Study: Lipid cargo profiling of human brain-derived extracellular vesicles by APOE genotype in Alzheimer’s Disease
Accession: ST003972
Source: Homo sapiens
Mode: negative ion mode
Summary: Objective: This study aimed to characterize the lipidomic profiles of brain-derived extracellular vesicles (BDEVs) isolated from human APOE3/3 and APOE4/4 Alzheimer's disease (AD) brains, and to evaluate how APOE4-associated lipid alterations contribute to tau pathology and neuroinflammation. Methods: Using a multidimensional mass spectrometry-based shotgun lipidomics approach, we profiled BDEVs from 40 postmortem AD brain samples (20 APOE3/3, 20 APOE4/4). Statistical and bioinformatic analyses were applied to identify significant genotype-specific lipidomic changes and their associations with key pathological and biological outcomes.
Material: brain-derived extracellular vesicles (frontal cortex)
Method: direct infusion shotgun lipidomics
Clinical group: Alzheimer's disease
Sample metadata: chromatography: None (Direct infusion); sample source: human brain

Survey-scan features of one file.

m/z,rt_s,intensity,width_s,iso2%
711.498,33,7.1e4,21,-
570.466,33,7.0e4,14,-
859.534,34,1.8e5,42,-
798.565,34,8.4e4,11,-
773.554,34,7.6e4,2,-
682.574,34,7.1e4,12,-
698.471,35,7.6e4,4,-
808.057,36,7.2e4,5,-
815.528,36,7.1e4,22,-
918.666,37,9.2e4,19,-
910.940,37,7.8e4,10,-
823.566,37,7.6e4,5,-
592.949,38,7.8e4,9,-
915.526,38,7.6e4,8,-
892.931,38,7.3e4,6,-
883.517,39,8.6e4,5,-
851.564,40,8.9e4,35,-
779.521,40,7.1e4,5,-
694.957,41,7.3e4,13,-
779.575,41,1.6e5,25,-
786.567,41,1.5e5,53,-
803.581,41,1.2e5,21,-
881.501,41,1.1e5,76,-
594.379,41,1.1e5,43,-
710.623,41,1.0e5,53,-
773.554,41,8.7e4,9,-
642.946,41,7.9e4,12,-
570.466,41,7.4e4,7,-
788.583,41,6.9e4,5,-
643.555,42,9.9e4,17,-
868.608,42,8.8e4,13,-
650.368,42,8.3e4,5,-
760.550,42,8.2e4,30,-
779.543,42,8.1e4,9,-
599.320,42,7.6e4,46,-
866.660,42,7.4e4,6,-
648.391,42,6.8e4,5,-
627.318,42,8.2e4,14,-
827.492,42,7.8e4,23,-
609.950,42,7.6e4,5,-
874.609,43,8.7e4,12,-
817.504,43,8.6e4,13,-
835.569,43,7.0e4,6,-
877.628,43,1.0e5,30,-
668.576,43,8.9e4,48,-
819.536,43,8.6e4,50,-
741.472,43,7.8e4,32,-
858.549,43,7.3e4,5,-
821.518,43,7.2e4,6,-
739.533,44,3.4e5,29,-
858.660,44,2.1e5,11,-
806.547,44,1.9e5,4,-
762.566,44,1.7e5,26,-
911.567,44,1.4e5,17,-
840.536,44,1.3e5,71,-
889.581,44,1.2e5,53,-
881.520,44,1.1e5,18,-
826.560,44,1.0e5,55,-
589.498,44,9.5e4,35,-
729.564,44,9.4e4,34,-
852.539,44,9.1e4,47,-
862.609,44,8.5e4,41,-
779.520,44,8.2e4,7,-
711.498,44,7.4e4,16,-
810.946,44,7.4e4,15,-
682.574,44,7.4e4,7,-
838.524,44,1.2e5,58,-
699.479,44,1.1e5,13,-
793.559,44,1.1e5,39,-
799.552,44,1.0e5,3,-
819.615,44,9.5e4,20,-
823.628,44,8.1e4,12,-
875.678,44,7.9e4,8,-
756.518,44,7.1e4,17,-
758.492,46,8.3e4,12,-
632.492,46,7.1e4,6,-
839.642,46,6.7e4,7,-
772.551,47,1.5e5,55,-
818.582,47,9.3e4,125,-
621.445,47,7.9e4,12,-
722.513,47,1.7e5,5,-
801.566,47,9.4e4,8,-
736.405,47,9.2e4,7,-
559.953,47,8.4e4,16,-
753.506,47,8.3e4,8,-
950.534,47,8.3e4,7,-
823.566,47,7.9e4,8,-
608.321,47,7.5e4,12,-
634.336,47,7.4e4,15,-
678.363,47,7.0e4,25,-
827.522,48,9.2e4,42,-
710.472,48,8.8e4,4,-
648.391,48,7.3e4,5,-
727.474,49,9.5e4,28,-
773.554,49,8.7e4,3,-
922.657,49,8.2e4,19,-
744.954,49,8.0e4,11,-
774.965,49,6.9e4,4,-
858.549,49,6.8e4,4,-
845.631,49,1.1e5,43,-
703.506,49,8.8e4,24,-
903.609,49,8.4e4,6,-
853.508,49,7.6e4,12,-
858.624,49,7.4e4,14,-
739.475,49,7.1e4,5,-
754.516,50,8.2e4,17,-
715.004,50,1.1e5,10,-
626.324,50,8.1e4,10,-
828.537,51,8.0e4,23,-
751.528,52,9.5e4,20,-
868.952,52,6.9e4,6,-
585.435,52,7.0e4,5,-
710.973,53,9.0e4,6,-
899.511,53,7.3e4,19,-
799.532,53,6.9e4,8,-
622.373,54,8.6e4,61,-
883.517,54,7.1e4,9,-
740.482,54,8.6e4,6,-
826.559,57,8.2e4,25,-
570.466,57,7.6e4,8,-
798.564,58,9.7e4,4,-
868.607,58,6.7e4,7,-
740.012,59,1.3e5,9,-
918.665,59,1.0e5,71,-
746.511,59,9.5e4,66,-
950.534,59,9.1e4,6,-
910.940,59,8.6e4,15,-
703.521,59,7.7e4,13,-
787.569,59,7.6e4,4,-
736.405,59,7.6e4,35,-
567.409,59,7.0e4,9,-
950.569,60,7.4e4,18,-
609.950,60,6.9e4,9,-
637.355,61,7.5e4,3,-
860.537,62,9.7e4,15,-
858.549,62,8.1e4,5,-
782.498,62,7.6e4,17,-
668.379,62,7.4e4,15,-
877.509,63,8.2e4,35,-
696.373,63,7.0e4,12,-
779.520,63,6.9e4,3,-
674.368,63,7.7e4,18,-
728.514,63,7.3e4,10,-
815.528,63,6.7e4,12,-
726.481,64,1.1e5,105,-
559.953,64,9.2e4,4,-
930.500,64,7.4e4,27,-
698.471,64,7.2e4,5,-
914.541,64,9.2e4,36,-
912.488,64,7.3e4,35,-
650.368,65,8.5e4,18,-
892.931,65,8.2e4,20,-
784.514,66,1.3e5,16,-
772.522,66,1.2e5,34,-
581.424,66,8.6e4,18,-
912.569,66,8.0e4,10,-
609.950,66,7.8e4,4,-
831.524,66,7.4e4,9,-
872.532,66,7.4e4,6,-
858.624,66,6.8e4,9,-
715.003,66,9.3e4,11,-
710.973,66,7.5e4,16,-
753.506,67,8.4e4,17,-
947.515,67,8.3e4,48,-
851.659,67,8.2e4,21,-
807.553,67,8.2e4,12,-
922.658,67,7.6e4,31,-
634.336,67,7.3e4,20,-
740.983,70,7.0e4,4,-
699.479,70,1.2e5,4,-
678.363,70,8.1e4,5,-
643.555,71,7.9e4,12,-
642.946,71,7.4e4,8,-
626.324,71,7.0e4,2,-
580.363,71,6.8e4,7,-
892.645,72,9.0e4,25,-
781.538,72,8.9e4,21,-
735.521,72,8.8e4,4,-
570.466,72,8.6e4,7,-
787.569,72,8.5e4,33,-
874.609,72,7.8e4,22,-
758.493,72,7.5e4,10,-
893.538,72,7.5e4,13,-
815.528,72,7.4e4,4,-
649.400,72,7.2e4,4,-
811.569,72,7.1e4,4,-
779.521,72,7.0e4,6,-
592.949,72,6.7e4,4,-
559.953,73,9.2e4,9,-
842.518,73,6.8e4,4,-
845.630,74,8.6e4,9,-
860.538,74,8.6e4,9,-
668.576,74,8.2e4,8,-
732.483,75,7.2e4,5,-
703.507,76,7.4e4,14,-
776.944,76,7.3e4,10,-
798.564,77,1.1e5,8,-
827.522,77,1.0e5,17,-
710.472,77,9.7e4,34,-
715.004,77,8.6e4,12,-
